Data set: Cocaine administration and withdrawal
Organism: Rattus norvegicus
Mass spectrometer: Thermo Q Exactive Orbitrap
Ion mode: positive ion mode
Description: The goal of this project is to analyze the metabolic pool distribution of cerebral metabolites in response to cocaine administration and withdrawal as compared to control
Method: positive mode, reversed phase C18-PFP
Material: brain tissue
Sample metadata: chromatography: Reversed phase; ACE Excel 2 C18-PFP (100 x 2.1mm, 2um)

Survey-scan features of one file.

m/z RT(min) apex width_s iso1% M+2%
456.1 5.15 4.7e4 2 - -
322.3 5.15 4.4e4 3 - -
420.3 5.15 4.4e4 3 - -
668.5 5.15 4.2e4 2 - -
667.5 5.15 3.9e4 2 - -
528.9 5.15 3.6e4 1 - -
575.2 5.15 3.7e4 3 - -
296.1 5.16 6.6e4 2 - -
466.2 5.16 5.3e4 2 - -
423.2 5.16 4.6e4 11 - -
298.2 5.16 4.1e4 5 - -
321.2 5.16 3.7e4 2 - -
468.4 5.16 3.3e4 2 - -
297.2 5.17 1.1e5 2 - -
320.1 5.17 7.7e4 3 - -
650.4 5.17 7.1e4 1 38 -
626.3 5.17 3.6e4 2 52 -
294.1 5.17 7.8e4 2 - -
642.2 5.18 1.3e5 2 43 19
612.2 5.18 1.3e5 2 25 -
343.1 5.18 6.9e4 3 - -
533.8 5.18 5.7e4 3 35 -
105.1 5.18 5.6e4 12 - -
347.2 5.18 5.0e4 5 - -
280.2 5.18 4.8e4 2 - -
341.2 5.18 3.9e4 2 - -
249.2 5.19 5.9e4 3 - -
431.4 5.19 4.4e4 3 - -
534.5 5.19 4.3e4 3 - -
457.4 5.19 4.2e4 3 - -
641.6 5.19 3.7e4 5 - -
258.1 5.19 3.5e4 8 - -
193.2 5.19 3.5e4 4 - -
219.2 5.20 4.3e4 6 - -
360.0 5.21 1.1e5 1 - -
365.2 5.21 3.9e4 2 - -
564.1 5.21 3.4e4 4 - -
314.1 5.22 9.2e4 3 - -
319.2 5.22 4.4e4 3 - -
262.0 5.22 1.2e5 2 - -
268.1 5.22 6.9e4 2 - -
658.3 5.22 3.5e4 6 - -
635.2 5.22 3.5e4 11 - -
289.1 5.24 1.4e5 2 - -
329.1 5.24 8.7e4 4 - -
463.3 5.24 6.7e4 2 - -
461.3 5.24 6.7e4 2 - -
149.1 5.24 5.6e4 3 - -
450.0 5.24 4.7e4 3 - -
445.3 5.24 4.6e4 2 - -
425.1 5.24 4.1e4 4 - -
462.3 5.24 4.0e4 6 - -
881.0 5.24 3.8e4 3 - -
469.1 5.24 3.7e4 2 - -
465.2 5.24 3.6e4 8 - -
430.3 5.24 3.6e4 3 - -
420.1 5.24 3.9e4 3 - -
392.2 5.24 3.7e4 3 - -
648.5 5.24 3.4e4 7 - -
96.2 5.25 7.2e4 8 - -
333.5 5.25 7.2e4 3 - -
646.0 5.25 6.7e4 3 - -
714.4 5.25 3.8e4 3 - -
301.3 5.26 1.3e5 2 - -
299.3 5.26 1.1e5 2 - -
205.1 5.26 8.0e4 22 - -
278.5 5.26 5.9e4 3 - -
219.3 5.26 5.4e4 2 - -
271.3 5.26 5.3e4 4 - -
255.1 5.26 5.1e4 2 - -
191.2 5.26 4.6e4 2 - -
646.4 5.26 4.3e4 3 - -
656.0 5.26 4.2e4 2 - -
578.6 5.26 3.8e4 8 - -
573.3 5.26 3.3e4 21 - -
338.2 5.26 6.8e4 2 - -
296.0 5.26 6.0e4 5 - -
204.4 5.26 5.7e4 3 - -
621.1 5.26 5.0e4 4 - -
637.6 5.26 4.0e4 10 - -
294.2 5.26 3.4e4 7 - -
538.3 5.27 5.7e4 2 - -
360.2 5.27 3.9e4 5 - -
421.2 5.27 3.8e4 5 - -
658.2 5.27 3.7e4 5 - -
343.1 5.27 3.5e4 5 - -
602.5 5.27 3.4e4 6 - -
586.6 5.27 3.2e4 3 - -
399.2 5.28 8.4e4 2 - -
653.2 5.28 4.0e4 2 - -
611.3 5.28 3.2e4 3 - -
608.3 5.28 6.7e4 7 - -
274.2 5.28 6.5e4 6 - -
464.3 5.28 4.7e4 3 - -
596.3 5.28 4.3e4 4 - -
88.2 5.28 3.8e4 5 - -
619.6 5.28 3.8e4 7 - -
345.3 5.29 6.4e4 3 - -
522.7 5.30 9.6e4 1 46 -
340.2 5.30 9.5e4 3 - -
186.1 5.30 7.5e4 7 - -
310.2 5.30 5.2e4 2 - -
264.1 5.30 4.3e4 4 - -
239.2 5.30 3.7e4 6 - -
620.5 5.30 3.5e4 5 - -
628.1 5.30 3.3e4 6 - -
101.2 5.31 1.4e5 5 - -
196.9 5.31 6.5e4 7 - -
201.0 5.31 5.9e4 7 - -
104.4 5.31 5.8e4 5 - -
269.1 5.31 5.7e4 3 - -
371.1 5.31 5.1e4 7 - -
308.2 5.31 4.8e4 4 - -
516.4 5.31 4.1e4 3 - -
621.5 5.31 3.5e4 5 - -
346.2 5.31 3.5e4 7 - -
348.1 5.31 3.2e4 6 - -
273.1 5.31 7.1e4 6 - -
295.2 5.31 5.5e4 4 - -
344.2 5.31 3.2e4 6 - -
718.3 5.32 6.9e4 2 52 -
689.4 5.32 5.7e4 9 62 -
419.3 5.32 4.0e4 4 - -
403.1 5.32 3.5e4 3 - -
630.4 5.32 3.4e4 3 - -
257.0 5.33 1.0e5 3 - -
881.8 5.33 4.2e4 7 - -
258.1 5.33 3.4e4 6 - -
289.4 5.33 8.5e4 4 - -
662.3 5.33 6.1e4 3 - -
550.7 5.34 1.4e5 2 42 21
303.4 5.34 5.6e4 3 - -
309.3 5.34 4.2e4 4 - -
313.3 5.34 4.2e4 3 - -
293.2 5.34 4.1e4 7 - -
287.1 5.34 4.0e4 8 - -
312.3 5.35 6.1e4 2 - -
488.3 5.35 5.0e4 2 - -
356.1 5.35 4.8e4 1 - -
532.3 5.35 4.6e4 3 - -
405.4 5.35 4.4e4 2 - -
489.4 5.35 3.4e4 8 - -
444.3 5.35 7.2e4 2 - -
564.4 5.35 6.2e4 3 - -
638.5 5.35 4.4e4 5 - -
564.2 5.36 9.7e4 2 - -
548.1 5.36 5.9e4 2 - -
637.3 5.36 4.7e4 7 - -
674.7 5.36 3.5e4 5 - -
500.2 5.37 1.5e5 2 37 -
533.4 5.37 9.6e4 2 - -
522.3 5.37 8.5e4 2 - -
236.3 5.37 8.2e4 2 - -
535.2 5.37 6.7e4 2 - -
471.2 5.37 6.2e4 2 - -
228.4 5.37 5.9e4 2 - -
342.2 5.37 4.9e4 4 - -
245.2 5.37 4.4e4 3 - -
491.4 5.37 4.3e4 5 - -
508.1 5.37 3.6e4 3 - -
244.2 5.37 7.4e4 2 - -
534.2 5.37 7.3e4 3 - -
518.4 5.37 4.8e4 2 - -
499.4 5.37 4.3e4 7 - -
514.1 5.37 4.3e4 4 - -
549.2 5.37 4.2e4 2 - -
541.3 5.37 4.1e4 5 - -
468.2 5.37 3.8e4 5 - -
907.9 5.37 3.7e4 4 - -
932.2 5.37 3.3e4 2 - -
476.3 5.38 6.7e4 2 48 -
266.1 5.38 4.1e4 3 - -
519.5 5.38 3.8e4 7 - -
498.2 5.39 5.8e4 5 - -
790.4 5.39 5.2e4 2 56 -
515.5 5.39 3.4e4 7 - -
373.3 5.40 9.9e4 2 36 -
104.3 5.40 4.0e4 3 - -
602.2 5.40 3.7e4 6 - -
316.1 5.41 1.3e5 2 - -
516.3 5.41 9.8e4 2 49 -
186.2 5.41 6.6e4 5 - -
474.3 5.41 6.4e4 3 - -
114.2 5.41 6.4e4 5 - -
301.1 5.41 5.9e4 3 - -
634.1 5.41 4.9e4 3 - -
269.1 5.41 4.4e4 3 - -
302.1 5.41 4.3e4 5 - -
684.4 5.41 4.2e4 4 - -
811.7 5.41 4.1e4 5 - -
385.2 5.41 3.5e4 5 - -
530.2 5.41 3.2e4 3 - -
719.5 5.42 1.5e5 2 54 22
640.3 5.42 9.2e4 2 47 -
317.4 5.42 7.6e4 2 - -
323.4 5.42 6.0e4 3 - -
300.2 5.42 5.0e4 4 - -
283.1 5.42 5.0e4 3 - -
812.6 5.42 4.6e4 2 - -
475.3 5.42 3.6e4 3 - -
810.5 5.42 3.4e4 2 - -
645.6 5.42 3.3e4 4 58 -
498.7 5.42 3.3e4 3 - -
167.1 5.42 6.8e4 5 - -
630.2 5.42 4.0e4 6 - -
766.5 5.42 3.9e4 2 69 -
746.7 5.42 3.6e4 2 - -
727.7 5.42 3.2e4 4 - -
634.4 5.43 1.5e5 2 56 -
678.4 5.43 7.3e4 3 50 -
662.4 5.43 6.7e4 4 - -
639.5 5.43 5.2e4 6 - -
722.5 5.43 5.0e4 4 73 -
552.3 5.43 4.9e4 5 - -
586.3 5.43 4.5e4 5 - -
274.3 5.43 4.0e4 8 - -
508.4 5.43 3.8e4 6 - -
413.7 5.43 3.5e4 4 - -
596.7 5.43 3.5e4 6 - -
322.3 5.43 3.4e4 3 - -
366.3 5.43 3.4e4 4 - -
481.3 5.43 3.3e4 4 - -
713.6 5.43 3.3e4 3 - -
582.4 5.43 3.2e4 6 - -
566.3 5.44 9.2e4 4 46 -
546.4 5.44 9.2e4 2 53 22
590.5 5.44 7.1e4 2 - -
565.6 5.44 4.8e4 2 - -
591.4 5.44 4.6e4 4 - -
419.4 5.44 4.4e4 2 - -
683.5 5.44 4.2e4 4 - -
458.3 5.44 1.1e5 2 41 -
414.3 5.44 8.4e4 2 - -
463.4 5.44 7.3e4 3 - -
680.2 5.44 6.1e4 8 - -
551.4 5.44 3.8e4 2 - -
584.2 5.44 3.4e4 9 - -
542.4 5.45 9.8e4 2 - -
663.4 5.45 5.3e4 6 - -
633.7 5.45 5.1e4 5 - -
564.2 5.46 1.4e5 2 - -
377.3 5.46 1.3e5 2 - -
661.3 5.46 1.2e5 4 - -
500.3 5.46 1.2e5 2 - -
605.6 5.46 8.0e4 3 - -
774.2 5.46 5.8e4 2 - -
607.3 5.46 5.1e4 4 - -
730.1 5.46 3.6e4 5 - -
569.2 5.46 7.1e4 2 - -
280.1 5.46 6.7e4 3 - -
268.4 5.46 6.1e4 4 - -
570.2 5.46 5.9e4 2 - -
344.3 5.46 5.9e4 2 - -
273.3 5.46 5.3e4 2 - -
536.2 5.46 4.3e4 15 - -
531.4 5.46 3.9e4 4 - -
881.4 5.46 3.4e4 2 - -
272.3 5.47 8.9e4 2 - -
563.6 5.47 7.0e4 3 - -
264.4 5.47 6.8e4 2 23 -
469.5 5.47 5.6e4 2 - -
281.3 5.47 5.2e4 3 - -
353.3 5.48 9.7e4 2 33 -
607.6 5.48 8.2e4 5 - -
725.1 5.48 4.3e4 2 - -
620.5 5.48 3.8e4 3 - -
628.1 5.48 3.7e4 8 - -
728.6 5.48 3.5e4 4 - -
448.4 5.48 3.3e4 8 - -
726.4 5.48 9.7e4 2 - -
496.3 5.48 9.0e4 2 - -
617.3 5.48 3.9e4 3 - -
436.5 5.48 3.2e4 2 - -
299.2 5.49 4.7e4 2 - -
513.6 5.49 3.3e4 3 - -
294.2 5.50 5.1e4 2 - -
598.2 5.50 3.4e4 3 - -
256.3 5.50 3.3e4 6 - -
663.3 5.50 3.8e4 6 - -
311.3 5.50 3.3e4 5 - -
328.3 5.50 3.3e4 5 - -
679.0 5.51 1.5e5 3 46 -
329.2 5.51 8.9e4 2 - -
664.4 5.51 7.2e4 2 - -
424.4 5.51 4.1e4 3 - -
603.6 5.51 3.3e4 5 - -
600.2 5.51 3.2e4 4 - -
516.1 5.51 3.2e4 4 - -
793.9 5.52 3.2e4 5 - -
518.4 5.52 1.3e5 2 38 -
420.2 5.52 1.1e5 2 46 -
425.4 5.52 8.4e4 2 40 -
345.4 5.52 5.0e4 3 - -
604.2 5.52 4.2e4 4 - -
706.3 5.52 3.6e4 10 72 -
684.4 5.52 3.2e4 10 - -
332.1 5.53 1.2e5 5 - -
454.2 5.53 1.0e5 2 - -
315.1 5.53 1.0e5 3 - -
330.2 5.53 7.6e4 6 - -
292.2 5.53 6.2e4 3 - -
334.2 5.53 4.5e4 2 - -
338.5 5.53 4.5e4 4 - -
604.4 5.53 4.2e4 15 - -
487.2 5.53 3.9e4 4 - -
336.2 5.53 3.8e4 3 - -
685.5 5.53 3.5e4 4 - -
634.6 5.53 3.4e4 2 - -
432.4 5.53 3.4e4 3 - -
483.3 5.53 3.2e4 7 - -
380.3 5.54 8.5e4 2 - -
442.2 5.54 5.5e4 2 - -
447.5 5.54 3.9e4 2 - -
598.4 5.54 3.8e4 8 - -
727.8 5.54 3.4e4 4 - -
686.4 5.54 3.3e4 6 - -
656.3 5.54 4.6e4 12 - -
844.5 5.55 5.9e4 2 62 -
316.3 5.55 5.7e4 3 - -
666.5 5.55 5.5e4 2 - -
921.8 5.55 4.6e4 2 - -
847.5 5.55 3.9e4 2 - -
982.3 5.55 3.8e4 2 - -
650.4 5.55 3.7e4 6 - -
846.2 5.55 3.5e4 2 - -
989.4 5.55 3.4e4 3 - -
636.3 5.56 1.0e5 2 50 -
638.1 5.56 9.0e4 3 - -
641.3 5.56 8.6e4 2 - -
479.7 5.56 7.8e4 3 - -
308.4 5.56 7.0e4 2 - -
678.0 5.56 6.8e4 4 - -
729.4 5.56 6.6e4 4 - -
639.2 5.56 6.1e4 2 - -
754.3 5.56 5.9e4 1 - -
365.3 5.56 4.5e4 5 - -
317.3 5.56 4.3e4 3 - -
819.6 5.56 3.9e4 4 - -
692.2 5.56 3.5e4 3 - -
693.2 5.56 3.4e4 4 - -
355.2 5.56 1.4e5 2 28 -
730.6 5.56 1.4e5 1 - -
731.5 5.56 1.0e5 2 60 -
760.6 5.56 6.7e4 4 65 -
510.5 5.57 4.4e4 3 - -
659.4 5.57 3.3e4 3 - -
512.4 5.57 3.2e4 11 - -
610.4 5.58 1.3e5 3 - -
335.3 5.58 8.8e4 2 - -
341.3 5.58 8.3e4 2 24 -
333.2 5.58 6.5e4 2 - -
782.4 5.58 5.6e4 5 79 -
618.4 5.58 5.3e4 2 - -
387.2 5.58 4.2e4 4 - -
449.7 5.58 4.1e4 11 - -
531.6 5.58 3.7e4 5 - -
313.6 5.58 3.6e4 4 - -
279.3 5.58 1.2e5 2 31 -
634.2 5.58 9.1e4 6 - -
694.5 5.58 3.7e4 8 - -
256.8 5.59 5.0e4 2 - -
343.2 5.59 4.3e4 3 - -
434.4 5.59 4.2e4 3 - -
657.3 5.59 3.6e4 8 - -
295.3 5.59 3.3e4 3 - -
360.2 5.60 6.1e4 2 - -
439.3 5.60 6.3e4 2 - -
497.8 5.60 4.9e4 3 53 -
438.5 5.60 4.5e4 4 - -
282.5 5.61 1.1e5 2 - -
256.4 5.61 9.3e4 2 - -
455.5 5.61 8.9e4 3 - -
96.4 5.61 5.8e4 3 - -
607.4 5.61 4.7e4 4 - -
433.1 5.61 3.8e4 4 - -
444.2 5.61 3.3e4 7 - -
403.4 5.63 1.2e5 3 31 -
329.4 5.63 8.2e4 2 - -
690.4 5.63 7.1e4 5 65 -
464.5 5.63 6.8e4 3 - -
881.8 5.63 5.7e4 7 - -
635.3 5.63 5.5e4 5 - -
583.6 5.63 5.0e4 2 - -
658.2 5.63 4.3e4 10 - -
340.4 5.63 4.3e4 3 - -
754.6 5.63 4.1e4 7 - -
752.3 5.63 3.9e4 4 - -
903.9 5.63 3.6e4 5 - -
167.2 5.63 1.3e5 8 16 -
717.7 5.63 1.2e5 4 - -
343.1 5.63 9.9e4 2 - -
553.1 5.63 8.4e4 3 33 -
565.2 5.63 7.5e4 3 - -
345.1 5.63 7.5e4 2 - -
547.3 5.63 7.2e4 2 - -
344.2 5.63 7.1e4 2 - -
299.3 5.63 6.4e4 2 - -
373.3 5.63 5.9e4 2 - -
575.3 5.63 4.8e4 2 - -
684.9 5.63 4.4e4 3 - -
